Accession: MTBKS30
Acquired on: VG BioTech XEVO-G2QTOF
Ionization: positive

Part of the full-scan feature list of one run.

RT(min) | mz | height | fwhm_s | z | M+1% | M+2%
5.68 | 571.186 | 9.0e2 | 2 | - | - | -
5.68 | 158.962 | 7.2e2 | 5 | - | - | -
5.68 | 625.254 | 1.2e3 | 2 | - | - | -
5.68 | 127.040 | 1.2e3 | 5 | - | - | -
5.68 | 584.227 | 6.9e2 | 1 | - | - | -
5.68 | 1073.517 | 1.4e3 | 4 | - | - | -
5.68 | 467.239 | 1.4e3 | 1 | - | - | -
5.68 | 548.322 | 1.3e3 | 2 | - | - | -
5.68 | 409.136 | 1.2e3 | 3 | - | - | -
5.68 | 439.281 | 9.9e2 | 1 | - | - | -
5.68 | 487.268 | 9.5e2 | 2 | - | - | -
5.68 | 551.234 | 6.8e2 | 2 | - | - | -
5.69 | 1279.558 | 6.4e2 | 2 | 1 | 56 | 28
5.69 | 408.297 | 9.0e2 | 2 | 1 | 30 | -
5.69 | 1237.573 | 7.7e2 | 3 | - | - | -
5.69 | 169.050 | 7.5e2 | 3 | - | - | -
5.69 | 317.182 | 6.4e2 | 1 | - | - | -
5.69 | 426.309 | 1.1e3 | 3 | - | - | -
5.69 | 435.250 | 1.1e3 | 4 | - | - | -
5.69 | 1103.489 | 9.9e2 | 1 | - | - | -
5.69 | 1071.508 | 9.3e2 | 0 | - | - | -
5.69 | 487.251 | 8.0e2 | 1 | - | - | -
5.70 | 467.245 | 1.8e3 | 1 | - | - | -
5.70 | 1235.541 | 1.1e3 | 1 | 1 | 111 | -
5.70 | 467.316 | 9.4e2 | 2 | - | - | -
5.70 | 205.069 | 1.3e3 | 1 | - | - | -
5.70 | 301.178 | 7.5e2 | 3 | - | - | -
5.70 | 284.174 | 2.1e3 | 4 | - | - | -
5.70 | 171.083 | 1.0e3 | 1 | - | - | -
5.70 | 1088.470 | 1.3e3 | 1 | - | - | -
5.71 | 449.232 | 2.2e3 | 4 | 1 | 30 | -
5.71 | 568.225 | 6.9e2 | 2 | - | - | -
5.71 | 975.551 | 1.5e3 | 3 | - | - | -
5.71 | 971.512 | 1.3e3 | 2 | 1 | 49 | -
5.71 | 520.296 | 6.9e2 | 1 | - | - | -
5.71 | 468.238 | 6.3e2 | 3 | - | - | -
5.71 | 265.159 | 2.3e3 | 4 | - | - | -
5.71 | 317.175 | 9.6e2 | 3 | - | - | -
5.71 | 1252.636 | 9.0e2 | 1 | - | - | -
5.71 | 435.241 | 7.2e2 | 1 | - | - | -
5.71 | 1269.682 | 6.9e2 | 2 | - | - | -
5.71 | 671.343 | 2.0e3 | 3 | - | - | -
5.71 | 1253.646 | 1.6e3 | 3 | 1 | 51 | 28
5.71 | 1352.620 | 1.4e3 | 1 | - | - | -
5.71 | 273.222 | 1.1e3 | 3 | - | - | -
5.71 | 1217.636 | 8.3e2 | 2 | - | - | -
5.71 | 971.496 | 7.9e2 | 2 | - | - | -
5.71 | 450.236 | 6.8e2 | 2 | - | - | -
5.72 | 467.241 | 2.3e3 | 3 | - | - | -
5.72 | 299.165 | 2.1e3 | 4 | - | - | -
5.72 | 992.529 | 1.6e3 | 3 | - | - | -
5.72 | 1253.635 | 1.6e3 | 2 | 1 | 51 | 29
5.72 | 501.325 | 1.3e3 | 1 | 1 | 44 | -
5.72 | 653.331 | 1.1e3 | 3 | 1 | 46 | -
5.72 | 953.497 | 8.0e2 | 1 | - | - | -
5.72 | 1269.636 | 1.9e3 | 2 | 1 | 76 | -
5.72 | 281.154 | 1.4e3 | 5 | - | - | -
5.72 | 501.320 | 1.3e3 | 3 | 1 | 43 | -
5.72 | 1251.626 | 1.1e3 | 2 | 1 | 45 | -
5.72 | 955.515 | 1.0e3 | 3 | 1 | 44 | -
5.72 | 173.097 | 7.3e2 | 4 | - | - | -
5.72 | 784.413 | 2.1e3 | 4 | 1 | 44 | -
5.72 | 749.376 | 1.8e3 | 3 | 1 | 35 | 17
5.72 | 255.212 | 1.5e3 | 3 | - | - | -
5.72 | 532.328 | 1.3e3 | 4 | - | - | -
5.72 | 1235.615 | 9.2e2 | 3 | - | - | -
5.72 | 187.097 | 8.0e2 | 2 | - | - | -
5.72 | 672.350 | 7.9e2 | 2 | - | - | -
5.72 | 519.331 | 7.5e2 | 3 | 1 | 41 | -
5.74 | 1334.596 | 1.5e3 | 3 | 1 | 39 | 20
5.74 | 690.357 | 1.1e3 | 3 | - | - | -
5.74 | 171.100 | 7.6e2 | 3 | - | - | -
5.74 | 459.309 | 7.3e2 | 2 | - | - | -
5.74 | 471.271 | 8.5e2 | 4 | - | - | -
5.75 | 1353.600 | 1.2e3 | 2 | - | - | -
5.75 | 805.340 | 1.2e3 | 2 | - | - | -
5.75 | 1333.601 | 1.9e3 | 4 | - | - | -
5.75 | 171.104 | 6.5e2 | 5 | - | - | -
5.76 | 769.379 | 7.5e2 | 1 | - | - | -
5.76 | 453.261 | 9.0e2 | 1 | - | - | -
5.76 | 784.399 | 7.8e2 | 1 | - | - | -
5.76 | 602.257 | 7.2e2 | 1 | - | - | -
5.76 | 1018.457 | 1.1e3 | 1 | - | - | -
5.77 | 590.282 | 8.3e2 | 2 | - | - | -
5.77 | 1098.447 | 6.7e2 | 1 | - | - | -
5.77 | 602.265 | 1.2e3 | 4 | - | - | -
5.77 | 171.094 | 8.5e2 | 1 | - | - | -
5.77 | 630.292 | 6.9e2 | 1 | - | - | -
5.77 | 1117.434 | 7.1e2 | 3 | 1 | 46 | -
5.77 | 397.223 | 6.9e2 | 1 | - | - | -
5.77 | 1135.435 | 1.1e3 | 1 | - | - | -
5.77 | 534.211 | 7.7e2 | 2 | - | - | -
5.77 | 471.261 | 6.7e2 | 1 | - | - | -
5.77 | 1086.499 | 7.2e2 | 1 | - | - | -
5.78 | 434.242 | 2.2e3 | 5 | 1 | 23 | -
5.78 | 267.176 | 9.8e2 | 3 | - | - | -
5.78 | 1116.452 | 7.1e2 | 2 | - | - | -
5.78 | 382.142 | 1.4e3 | 2 | - | - | -
5.78 | 736.303 | 6.9e2 | 1 | - | - | -
5.78 | 1097.423 | 2.3e3 | 3 | - | - | -
5.78 | 570.230 | 2.2e3 | 2 | - | - | -
5.78 | 999.456 | 1.7e3 | 3 | 1 | 54 | 25
5.78 | 416.232 | 1.6e3 | 6 | 1 | 25 | -
5.78 | 937.532 | 8.3e2 | 1 | - | - | -
5.78 | 297.184 | 6.6e2 | 1 | - | - | -
5.78 | 423.286 | 1.8e3 | 1 | - | - | -
5.78 | 1092.519 | 1.6e3 | 2 | - | - | -
5.78 | 488.274 | 1.9e3 | 2 | - | - | -
5.78 | 513.196 | 1.9e3 | 5 | - | - | -
5.78 | 1074.502 | 1.6e3 | 4 | - | - | -
5.78 | 1055.462 | 8.7e2 | 0 | - | - | -
5.78 | 397.215 | 8.0e2 | 3 | - | - | -
5.79 | 1115.428 | 2.0e3 | 1 | 1 | 74 | -
5.79 | 1074.517 | 1.2e3 | 1 | 1 | 23 | -
5.79 | 1085.464 | 9.2e2 | 2 | 1 | 105 | -
5.79 | 1136.447 | 8.1e2 | 2 | 1 | 40 | -
5.79 | 612.288 | 7.0e2 | 4 | - | - | -
5.79 | 974.537 | 1.4e3 | 1 | - | - | -
5.79 | 937.512 | 1.1e3 | 2 | - | - | -
5.79 | 1413.585 | 7.0e2 | 1 | 1 | 71 | -
5.79 | 1018.469 | 1.8e3 | 5 | - | - | -
5.79 | 1098.422 | 1.4e3 | 3 | - | - | -
5.79 | 363.124 | 7.8e2 | 1 | - | - | -
5.80 | 1115.434 | 1.9e3 | 2 | - | - | -
5.80 | 431.221 | 1.1e3 | 3 | - | - | -
5.80 | 1462.078 | 7.4e2 | 3 | - | - | -
5.80 | 465.226 | 1.1e3 | 3 | - | - | -
5.80 | 1413.099 | 8.2e2 | 2 | - | - | -
5.80 | 1085.481 | 1.5e3 | 2 | - | - | -
5.80 | 1349.611 | 8.9e2 | 1 | - | - | -
5.80 | 1136.427 | 7.0e2 | 1 | - | - | -
5.80 | 974.531 | 1.4e3 | 3 | - | - | -
5.80 | 151.076 | 1.0e3 | 8 | - | - | -
5.80 | 449.233 | 9.4e2 | 3 | 1 | 26 | -
5.80 | 705.349 | 1.8e3 | 3 | 1 | 44 | -
5.80 | 1154.439 | 9.3e2 | 2 | - | - | -
5.81 | 955.517 | 1.3e3 | 1 | - | - | -
5.81 | 1000.470 | 6.7e2 | 1 | - | - | -
5.81 | 437.255 | 8.2e2 | 3 | 1 | 38 | -
5.81 | 1135.426 | 1.3e3 | 1 | - | - | -
5.81 | 1135.469 | 1.1e3 | 1 | - | - | -
5.81 | 766.369 | 8.7e2 | 1 | - | - | -
5.81 | 485.256 | 7.6e2 | 1 | - | - | -
5.81 | 983.378 | 6.7e2 | 2 | - | - | -
5.81 | 107.086 | 1.0e3 | 8 | - | - | -
5.81 | 1170.981 | 8.4e2 | 2 | - | - | -
5.81 | 284.176 | 8.3e2 | 1 | - | - | -
5.81 | 1069.482 | 6.3e2 | 3 | 1 | 57 | -
5.81 | 95.086 | 6.2e2 | 5 | - | - | -
5.81 | 1037.467 | 1.8e3 | 1 | - | - | -
5.81 | 467.244 | 1.1e3 | 3 | - | - | -
5.81 | 705.363 | 1.1e3 | 1 | - | - | -
5.81 | 442.304 | 1.0e3 | 3 | - | - | -
5.81 | 919.499 | 9.7e2 | 3 | - | - | -
5.81 | 1116.442 | 9.0e2 | 1 | 1 | 56 | -
5.81 | 455.265 | 8.4e2 | 1 | - | - | -
5.81 | 1350.615 | 8.4e2 | 1 | - | - | -
5.81 | 1404.085 | 7.8e2 | 3 | 2 | 106 | -
5.81 | 765.369 | 1.9e3 | 3 | 1 | 46 | -
5.81 | 382.138 | 1.3e3 | 1 | - | - | -
5.81 | 1349.595 | 9.2e2 | 3 | - | - | -
5.81 | 1333.586 | 7.9e2 | 2 | - | - | -
5.81 | 1019.454 | 6.8e2 | 0 | - | - | -
5.82 | 1349.579 | 1.2e3 | 1 | - | - | -
5.82 | 1085.474 | 9.0e2 | 1 | - | - | -
5.82 | 974.512 | 8.9e2 | 2 | - | - | -
5.82 | 973.531 | 2.3e3 | 5 | - | - | -
5.82 | 533.209 | 1.9e3 | 2 | - | - | -
5.82 | 955.503 | 8.4e2 | 1 | - | - | -
5.82 | 602.256 | 7.8e2 | 1 | - | - | -
5.82 | 975.543 | 7.0e2 | 1 | - | - | -
5.82 | 938.516 | 8.3e2 | 4 | - | - | -
5.82 | 1160.968 | 6.8e2 | 2 | 2 | 104 | -
5.82 | 767.374 | 6.7e2 | 3 | - | - | -
5.82 | 1056.510 | 6.7e2 | 1 | - | - | -
5.82 | 1135.445 | 2.2e3 | 3 | - | - | -
5.82 | 1351.614 | 1.1e3 | 1 | - | - | -
5.82 | 363.127 | 7.0e2 | 2 | - | - | -
5.82 | 1037.488 | 1.5e3 | 3 | - | - | -
5.83 | 1169.967 | 1.4e3 | 3 | - | - | -
5.83 | 937.495 | 9.7e2 | 1 | 1 | 53 | -
5.83 | 382.144 | 9.0e2 | 1 | - | - | -
5.83 | 1174.478 | 6.8e2 | 3 | - | - | -
5.83 | 1413.093 | 1.1e3 | 3 | - | - | -
5.83 | 1352.621 | 8.2e2 | 2 | - | - | -
5.83 | 431.226 | 7.9e2 | 1 | - | - | -
5.83 | 630.296 | 7.4e2 | 1 | - | - | -
5.83 | 416.231 | 1.1e3 | 1 | - | - | -
5.83 | 1404.074 | 8.0e2 | 1 | 1 | 102 | -
5.83 | 1009.553 | 8.0e2 | 1 | - | - | -
5.83 | 1154.461 | 1.3e3 | 2 | - | - | -
5.83 | 707.365 | 1.1e3 | 1 | - | - | -
5.83 | 602.280 | 7.2e2 | 2 | - | - | -
5.83 | 705.367 | 6.2e2 | 1 | - | - | -
5.83 | 955.531 | 1.6e3 | 3 | 1 | 61 | -
5.83 | 126.100 | 1.3e3 | 9 | - | - | -
5.83 | 602.264 | 1.3e3 | 1 | - | - | -
5.83 | 919.484 | 7.6e2 | 2 | - | - | -
5.83 | 1414.086 | 7.1e2 | 3 | - | - | -
5.84 | 1153.477 | 2.0e3 | 1 | - | - | -
